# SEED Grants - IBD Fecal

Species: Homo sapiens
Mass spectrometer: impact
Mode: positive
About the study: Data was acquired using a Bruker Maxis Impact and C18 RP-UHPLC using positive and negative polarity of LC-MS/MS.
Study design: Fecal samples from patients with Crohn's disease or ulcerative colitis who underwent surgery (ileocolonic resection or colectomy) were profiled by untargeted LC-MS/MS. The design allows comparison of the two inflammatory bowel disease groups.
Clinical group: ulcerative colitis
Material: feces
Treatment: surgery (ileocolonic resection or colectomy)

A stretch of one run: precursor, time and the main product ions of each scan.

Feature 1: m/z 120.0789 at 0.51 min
m/z               Intensität (%)
77.037            17
78.044            5
81.032            8
91.053            48
93.071            5
94.064            4
95.046            8
102.045           11
103.052           100
104.056           19
105.043           25
118.062           16
120.078           19

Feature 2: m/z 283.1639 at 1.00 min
m/z               Intensität (%)
83.059            13
101.058           7
181.095           5
183.112           52
283.164           100

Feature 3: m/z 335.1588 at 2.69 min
m/z               Intensität (%)
135.054           19
189.097           5
235.106           74
236.110           12
335.159           100

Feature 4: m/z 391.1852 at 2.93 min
m/z               Intensität (%)
83.047            2
101.057           3
173.071           6
245.126           8
273.122           45
274.125           8
291.134           9
292.134           3
391.186           100

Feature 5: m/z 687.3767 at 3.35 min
m/z               Intensität (%)
622.033           2
687.378           100

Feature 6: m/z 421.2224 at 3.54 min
m/z               Intensität (%)
146.096           12
207.053           10
251.078           11
261.127           10
393.206           14
418.212           23
418.717           47
419.219           15
421.223           100

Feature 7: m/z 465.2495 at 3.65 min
m/z               Intensität (%)
233.078           5
305.154           5
349.179           9
437.238           8
440.226           5
440.732           7
462.243           47
462.742           25
465.248           100

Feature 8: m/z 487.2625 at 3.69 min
m/z               Intensität (%)
168.103           7
251.085           7
330.168           6
343.168           5
361.174           5
437.227           7
462.247           7
484.249           35
484.755           26
485.255           16
487.263           100

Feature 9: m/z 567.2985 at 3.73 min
m/z               Intensität (%)
133.086           9
349.190           6
393.206           5
437.236           7
542.270           5
564.289           30
564.791           17
565.294           19
567.299           100

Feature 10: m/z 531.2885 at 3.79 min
m/z               Intensität (%)
129.100           5
481.263           5
528.274           25
528.781           17
529.282           6
531.291           100

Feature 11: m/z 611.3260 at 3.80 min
m/z               Intensität (%)
89.059            4
133.084           7
173.081           3
305.135           3
305.154           3
344.171           3
345.179           4
349.187           2
437.235           3
470.269           4
481.261           2
484.244           4
486.258           3
586.306           3
608.318           22
608.816           17
609.323           16
611.325           100

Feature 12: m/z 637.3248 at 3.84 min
m/z               Intensität (%)
343.165           36
344.172           100
345.176           23
346.176           3
468.250           2
469.259           23
470.261           9
510.222           2
512.238           15
513.243           5
633.843           12
634.344           14
634.843           5
637.324           51

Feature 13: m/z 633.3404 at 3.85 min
m/z               Intensität (%)
133.084           5
177.112           4
287.149           3
343.163           44
344.173           100
345.173           9
437.235           3
468.248           3
469.257           20
470.258           5
510.226           6
511.222           3
512.240           15
630.330           25
630.831           19
631.332           6
631.839           5
633.339           88

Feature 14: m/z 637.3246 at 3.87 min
m/z               Intensität (%)
89.060            6
120.078           4
133.085           6
221.137           4
229.114           4
299.161           4
332.171           4
343.166           39
344.172           100
345.173           18
469.254           15
470.257           13
510.221           5
512.235           12
513.241           6
633.838           29
634.345           12
634.847           7
635.321           6
637.323           31

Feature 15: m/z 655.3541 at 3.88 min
m/z               Intensität (%)
86.095            2
133.085           3
217.097           2
331.179           2
349.184           3
393.204           2
437.230           3
525.290           2
652.341           25
652.839           16
653.340           8
653.840           4
655.352           100

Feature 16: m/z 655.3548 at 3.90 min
m/z               Intensität (%)
87.045            5
89.057            7
133.085           15
177.113           8
199.095           4
287.144           6
481.267           5
652.343           24
652.851           16
653.354           10
655.350           100

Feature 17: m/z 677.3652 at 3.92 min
m/z               Intensität (%)
89.058            5
133.083           11
177.114           5
283.179           3
393.203           4
437.234           4
481.260           4
674.357           24
674.857           26
675.359           16
675.850           4
677.364           100

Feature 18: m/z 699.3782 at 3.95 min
m/z               Intensität (%)
133.084           6
177.110           4
696.369           26
696.871           20
697.380           6
697.869           3
699.378           100

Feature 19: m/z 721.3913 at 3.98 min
m/z               Intensität (%)
89.058            8
133.082           9
177.110           3
305.162           3
349.179           3
437.235           5
481.262           3
569.309           3
718.383           26
718.884           26
719.392           12
719.886           5
721.389           100

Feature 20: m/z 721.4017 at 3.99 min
m/z               Intensität (%)
89.059            29
133.084           43
144.076           16
177.115           21
217.104           12
393.210           14
437.231           13
718.381           100
718.880           51
719.399           29
719.879           13

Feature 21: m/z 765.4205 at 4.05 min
m/z               Intensität (%)
133.084           10
180.099           5
239.147           5
349.185           5
437.235           6
569.310           6
762.410           14
762.912           20
763.411           9
765.418           100

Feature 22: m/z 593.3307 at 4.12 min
m/z               Intensität (%)
301.158           3
343.166           65
344.172           100
345.176           25
346.179           3
468.248           30
469.254           21
470.260           10
471.270           3
591.321           11
593.334           56

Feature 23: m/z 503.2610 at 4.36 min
m/z               Intensität (%)
485.249           11
501.249           20
503.262           100

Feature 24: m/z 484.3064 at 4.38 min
m/z               Intensität (%)
121.098           1
194.081           1
225.131           1
359.158           1
367.223           1
402.284           1
403.252           1
427.256           1
430.275           1
448.285           20
449.290           9
450.295           2
463.268           1
466.295           45
467.298           20
468.306           2
484.305           100

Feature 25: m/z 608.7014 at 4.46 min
m/z               Intensität (%)
89.058            15
102.066           5
124.075           6
133.083           8
180.068           3
180.100           100
181.106           7
182.080           6
303.170           39
304.171           5
317.148           5
347.162           3
484.243           8

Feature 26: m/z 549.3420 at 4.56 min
m/z               Intensität (%)
126.088           2
166.085           6
180.095           2
257.164           3
299.176           9
300.181           16
301.190           99
302.192           19
424.259           98
425.264           27
426.274           84
427.278           27
428.283           4
547.327           2
549.343           100

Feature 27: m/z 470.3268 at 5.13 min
m/z               Intensität (%)
452.317           56
453.315           25
454.326           4
470.326           100

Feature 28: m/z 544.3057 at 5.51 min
m/z               Intensität (%)
162.110           100
163.116           15
383.198           5
485.233           12

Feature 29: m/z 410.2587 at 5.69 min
m/z               Intensität (%)
159.115           46
309.255           67
355.267           100
401.256           53

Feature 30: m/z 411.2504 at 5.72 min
m/z               Intensität (%)
411.249           100

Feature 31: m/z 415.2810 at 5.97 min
m/z               Intensität (%)
121.098           6
147.115           8
221.148           7
247.167           6
355.263           5
357.276           15
358.279           8
413.233           11
413.263           11
415.283           100

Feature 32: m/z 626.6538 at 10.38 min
m/z               Intensität (%)
190.901           10
245.938           3
291.939           3
331.947           3
332.956           3
393.970           4
394.972           5
413.980           3
414.981           4
456.991           4
475.997           4
477.000           7
477.991           6
478.992           6
540.008           8
541.007           13
542.009           7
558.018           3
559.016           6
560.020           3
622.033           4
623.032           100
624.035           85
625.036           11
